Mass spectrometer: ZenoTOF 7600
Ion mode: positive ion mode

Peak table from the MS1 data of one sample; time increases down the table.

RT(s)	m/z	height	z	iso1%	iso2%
205	596.790	4.1e2	2	49	-
205	614.954	1.8e2	-	-	-
206	557.755	2.0e3	2	66	-
206	993.930	3.4e2	-	-	-
207	736.476	2.4e2	-	-	-
207	858.720	6.8e2	3	112	-
207	804.703	3.2e2	2	81	-
207	713.040	2.8e2	-	-	-
207	994.266	2.8e2	-	-	-
207	966.757	2.4e2	2	177	-
207	712.898	1.7e2	-	-	-
207	939.914	1.6e3	2	76	-
207	940.248	1.3e3	-	-	-
207	939.581	4.3e2	-	-	-
207	713.182	3.6e2	-	-	-
207	736.334	3.6e2	-	-	-
207	1095.485	3.3e2	-	-	-
207	736.619	2.7e2	-	-	-
207	759.340	1.8e2	-	-	-
207	1128.093	1.7e2	-	-	-
207	885.896	1.1e3	3	88	-
207	831.879	6.0e2	3	110	-
207	859.221	5.5e2	-	-	-
207	966.923	5.2e2	-	-	-
207	831.712	5.1e2	3	150	-
207	713.327	4.7e2	-	-	-
207	885.560	3.7e2	1	88	-
207	1095.284	2.8e2	-	-	-
207	736.190	2.2e2	-	-	-
207	967.425	1.7e2	-	-	-
207	939.747	1.1e3	3	129	-
207	858.887	7.8e2	2	73	-
207	940.583	6.7e2	-	-	-
207	832.044	6.1e2	-	-	-
207	804.870	3.7e2	2	70	-
207	967.089	3.7e2	-	-	-
207	805.036	3.1e2	3	83	-
207	1095.081	2.1e2	-	-	-
207	912.738	1.7e3	3	143	-
207	940.749	2.6e2	-	-	-
